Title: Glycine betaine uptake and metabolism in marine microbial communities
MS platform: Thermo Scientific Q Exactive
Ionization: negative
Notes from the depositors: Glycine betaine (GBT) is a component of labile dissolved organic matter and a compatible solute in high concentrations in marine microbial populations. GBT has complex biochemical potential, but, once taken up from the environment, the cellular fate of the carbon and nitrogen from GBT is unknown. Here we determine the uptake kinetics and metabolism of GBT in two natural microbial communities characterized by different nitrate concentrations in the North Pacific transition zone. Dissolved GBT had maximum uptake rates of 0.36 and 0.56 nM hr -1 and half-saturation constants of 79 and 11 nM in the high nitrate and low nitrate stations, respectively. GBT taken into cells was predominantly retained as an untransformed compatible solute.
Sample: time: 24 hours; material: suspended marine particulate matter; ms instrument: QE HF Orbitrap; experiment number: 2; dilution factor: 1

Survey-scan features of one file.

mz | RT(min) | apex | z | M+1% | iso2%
181.842 | 7.86 | 3.0e5 | - | - | -
366.648 | 7.86 | 2.9e5 | - | - | -
300.684 | 7.86 | 1.8e5 | - | - | -
176.849 | 7.86 | 1.0e5 | - | - | -
128.034 | 7.87 | 4.6e5 | - | - | -
80.922 | 7.87 | 3.2e5 | - | - | -
95.024 | 7.87 | 1.2e5 | - | - | -
278.716 | 7.89 | 1.0e5 | - | - | -
162.840 | 7.90 | 4.0e5 | - | - | -
219.898 | 7.90 | 2.1e5 | - | - | -
284.268 | 7.90 | 1.6e5 | - | - | -
342.846 | 7.92 | 3.2e5 | - | - | -
364.649 | 7.92 | 3.0e5 | - | - | -
258.923 | 7.92 | 2.2e5 | - | - | -
60.957 | 7.92 | 2.1e5 | - | - | -
169.849 | 7.93 | 5.0e5 | - | - | -
204.009 | 7.93 | 4.1e5 | - | - | -
221.896 | 7.93 | 3.5e5 | - | - | -
158.844 | 7.93 | 3.4e5 | - | - | -
392.820 | 7.93 | 3.0e5 | - | - | -
60.967 | 7.93 | 2.3e5 | - | - | -
220.767 | 7.93 | 1.7e5 | - | - | -
340.847 | 7.95 | 6.0e5 | - | - | -
283.936 | 7.95 | 3.4e5 | - | - | -
260.921 | 7.95 | 2.7e5 | - | - | -
227.974 | 7.95 | 1.9e5 | - | - | -
208.061 | 7.95 | 1.8e5 | - | - | -
390.822 | 7.96 | 2.3e5 | - | - | -
80.910 | 7.98 | 3.5e5 | - | - | -
303.887 | 7.98 | 2.4e5 | - | - | -
362.651 | 7.98 | 1.4e5 | - | - | -
369.647 | 7.98 | 1.3e5 | - | - | -
178.848 | 7.98 | 1.2e5 | - | - | -
145.051 | 7.99 | 5.2e5 | - | - | -
122.084 | 7.99 | 4.7e5 | - | - | -
202.011 | 7.99 | 4.0e5 | - | - | -
338.850 | 7.99 | 3.7e5 | - | - | -
61.027 | 7.99 | 3.5e5 | - | - | -
118.040 | 7.99 | 2.8e5 | - | - | -
186.078 | 7.99 | 2.5e5 | - | - | -
94.913 | 7.99 | 2.0e5 | - | - | -
285.934 | 7.99 | 1.9e5 | - | - | -
281.938 | 7.99 | 1.7e5 | - | - | -
107.024 | 7.99 | 1.5e5 | - | - | -
511.732 | 7.99 | 1.1e5 | - | - | -
184.085 | 8.01 | 5.5e5 | - | - | -
368.648 | 8.01 | 3.6e5 | - | - | -
226.054 | 8.01 | 2.8e5 | - | - | -
365.650 | 8.01 | 1.7e5 | - | - | -
60.870 | 8.02 | 6.0e5 | - | - | -
130.040 | 8.02 | 2.5e5 | - | - | -
179.844 | 8.02 | 2.0e5 | - | - | -
367.648 | 8.04 | 2.0e5 | - | - | -
223.893 | 8.04 | 1.5e5 | - | - | -
370.647 | 8.05 | 2.6e5 | - | - | -
199.170 | 8.05 | 1.5e5 | - | - | -
218.896 | 8.07 | 1.1e5 | - | - | -
129.091 | 8.07 | 9.3e4 | - | - | -
146.071 | 8.08 | 1.1e5 | - | - | -
175.062 | 8.08 | 8.5e4 | - | - | -
61.017 | 8.10 | 3.7e5 | - | - | -
301.673 | 8.10 | 1.4e5 | - | - | -
76.969 | 8.10 | 1.3e5 | - | - | -
147.067 | 8.10 | 1.3e5 | - | - | -
224.763 | 8.11 | 2.6e5 | - | - | -
307.678 | 8.13 | 1.8e5 | - | - | -
92.049 | 8.13 | 1.4e5 | - | - | -
60.979 | 8.14 | 2.3e5 | - | - | -
112.998 | 8.14 | 1.2e5 | - | - | -
302.683 | 8.16 | 2.2e5 | - | - | -
284.733 | 8.16 | 1.8e5 | - | - | -
167.851 | 8.17 | 4.0e5 | - | - | -
171.847 | 8.17 | 1.8e5 | - | - | -
301.889 | 8.17 | 1.7e5 | - | - | -
298.687 | 8.17 | 1.6e5 | - | - | -
296.689 | 8.17 | 1.2e5 | - | - | -
146.024 | 8.17 | 1.1e5 | - | - | -
222.817 | 8.21 | 1.1e5 | - | - | -
118.910 | 8.22 | 1.5e5 | - | - | -
131.083 | 8.24 | 1.2e5 | - | - | -
61.004 | 8.25 | 4.1e5 | - | - | -
68.013 | 8.25 | 2.8e5 | - | - | -
138.066 | 8.25 | 2.2e5 | - | - | -
111.055 | 8.25 | 2.1e5 | - | - | -
114.019 | 8.25 | 2.0e5 | - | - | -
94.913 | 8.25 | 1.8e5 | - | - | -
124.051 | 8.25 | 1.6e5 | - | - | -
87.008 | 8.25 | 1.1e5 | - | - | -
304.681 | 8.27 | 3.3e5 | - | - | -
131.035 | 8.27 | 2.2e5 | - | - | -
96.911 | 8.27 | 1.8e5 | - | - | -
133.051 | 8.27 | 1.8e5 | - | - | -
288.790 | 8.27 | 9.1e4 | - | - | -
129.091 | 8.30 | 1.1e5 | - | - | -
101.023 | 8.32 | 1.1e5 | - | - | -
163.062 | 8.33 | 2.7e5 | - | - | -
134.035 | 8.33 | 2.5e5 | - | - | -
121.051 | 8.33 | 2.4e5 | - | - | -
63.999 | 8.33 | 1.6e5 | - | - | -
89.023 | 8.33 | 1.1e5 | - | - | -
96.969 | 8.38 | 8.3e4 | - | - | -
74.993 | 8.39 | 3.1e5 | - | - | -
306.678 | 8.41 | 2.3e5 | - | - | -
308.676 | 8.41 | 1.3e5 | - | - | -
339.904 | 8.42 | 3.0e5 | - | - | -
80.011 | 8.42 | 1.9e5 | - | - | -
166.957 | 8.42 | 9.2e4 | - | - | -
151.062 | 8.46 | 1.6e5 | - | - | -
163.896 | 8.47 | 1.7e5 | - | - | -
215.129 | 8.47 | 1.6e5 | - | - | -
156.942 | 8.49 | 1.8e5 | - | - | -
131.035 | 8.51 | 3.4e5 | - | - | -
105.935 | 8.51 | 2.5e5 | - | - | -
303.887 | 8.51 | 1.4e5 | - | - | -
147.067 | 8.51 | 1.2e5 | - | - | -
96.008 | 8.51 | 1.0e5 | - | - | -
188.093 | 8.52 | 8.1e4 | - | - | -
60.957 | 8.54 | 2.7e5 | - | - | -
165.894 | 8.54 | 1.7e5 | - | - | -
246.930 | 8.54 | 1.5e5 | - | - | -
284.268 | 8.54 | 1.0e5 | - | - | -
76.969 | 8.56 | 1.4e5 | - | - | -
188.939 | 8.57 | 2.4e5 | - | - | -
199.170 | 8.57 | 1.4e5 | - | - | -
256.236 | 8.57 | 1.4e5 | - | - | -
180.957 | 8.60 | 2.2e5 | - | - | -
140.965 | 8.60 | 1.6e5 | - | - | -
262.907 | 8.60 | 1.2e5 | - | - | -
162.959 | 8.62 | 3.2e5 | - | - | -
60.967 | 8.62 | 2.4e5 | - | - | -
122.966 | 8.62 | 2.0e5 | - | - | -
227.970 | 8.62 | 2.0e5 | - | - | -
294.904 | 8.62 | 1.2e5 | - | - | -
228.932 | 8.64 | 2.7e5 | - | - | -
131.035 | 8.65 | 5.8e5 | - | - | -
118.040 | 8.65 | 5.6e5 | - | - | -
120.056 | 8.65 | 5.4e5 | - | - | -
92.024 | 8.65 | 5.3e5 | - | - | -
105.045 | 8.65 | 5.3e5 | - | - | -
121.051 | 8.65 | 5.2e5 | - | - | -
90.970 | 8.65 | 5.2e5 | - | - | -
157.051 | 8.65 | 5.2e5 | - | - | -
148.051 | 8.65 | 5.1e5 | - | - | -
171.067 | 8.65 | 4.8e5 | - | - | -
130.040 | 8.65 | 4.7e5 | - | - | -
136.051 | 8.65 | 4.0e5 | - | - | -
159.067 | 8.65 | 4.0e5 | - | - | -
123.055 | 8.65 | 3.6e5 | - | - | -
133.051 | 8.65 | 3.3e5 | - | - | -
122.035 | 8.65 | 3.2e5 | - | - | -
186.078 | 8.65 | 3.1e5 | - | - | -
162.066 | 8.65 | 2.6e5 | - | - | -
81.045 | 8.65 | 2.3e5 | - | - | -
147.067 | 8.65 | 2.3e5 | - | - | -
146.071 | 8.65 | 2.3e5 | - | - | -
124.051 | 8.65 | 2.0e5 | - | - | -
175.021 | 8.65 | 2.0e5 | - | - | -
213.088 | 8.65 | 1.9e5 | - | - | -
189.078 | 8.65 | 1.9e5 | - | - | -
210.059 | 8.68 | 2.0e5 | - | - | -
222.915 | 8.68 | 1.9e5 | - | - | -
214.080 | 8.68 | 1.8e5 | - | - | -
187.097 | 8.68 | 1.0e5 | - | - | -
86.024 | 8.70 | 2.5e5 | - | - | -
103.998 | 8.70 | 2.0e5 | - | - | -
212.016 | 8.70 | 1.6e5 | - | - | -
138.066 | 8.70 | 1.3e5 | - | - | -
131.035 | 8.72 | 5.9e5 | - | - | -
134.035 | 8.72 | 4.2e5 | - | - | -
82.040 | 8.72 | 3.5e5 | - | - | -
163.062 | 8.72 | 3.3e5 | - | - | -
68.013 | 8.72 | 3.1e5 | - | - | -
98.024 | 8.72 | 3.0e5 | - | - | -
107.024 | 8.72 | 2.2e5 | - | - | -
111.055 | 8.72 | 2.1e5 | - | - | -
99.019 | 8.72 | 2.0e5 | - | - | -
172.023 | 8.72 | 1.9e5 | - | - | -
164.034 | 8.73 | 1.8e5 | - | - | -
141.000 | 8.73 | 1.1e5 | - | - | -
284.268 | 8.73 | 8.7e4 | - | - | -
346.872 | 8.75 | 2.7e5 | - | - | -
125.899 | 8.75 | 2.0e5 | - | - | -
348.870 | 8.75 | 2.0e5 | - | - | -
227.965 | 8.75 | 1.3e5 | - | - | -
180.926 | 8.75 | 1.1e5 | - | - | -
117.018 | 8.75 | 1.0e5 | - | - | -
123.901 | 8.76 | 4.2e5 | - | - | -
125.035 | 8.76 | 1.0e5 | - | - | -
60.979 | 8.79 | 2.6e5 | - | - | -
61.006 | 8.79 | 2.0e5 | - | - | -
138.019 | 8.79 | 1.0e5 | - | - | -
119.946 | 8.81 | 1.8e5 | - | - | -
89.023 | 8.81 | 1.1e5 | - | - | -
82.029 | 8.82 | 3.9e5 | - | - | -
114.019 | 8.82 | 1.9e5 | - | - | -
135.894 | 8.84 | 3.8e5 | - | - | -
60.957 | 8.86 | 2.8e5 | - | - | -
173.828 | 8.86 | 1.4e5 | - | - | -
171.831 | 8.87 | 4.3e5 | - | - | -
170.833 | 8.87 | 3.0e5 | - | - | -
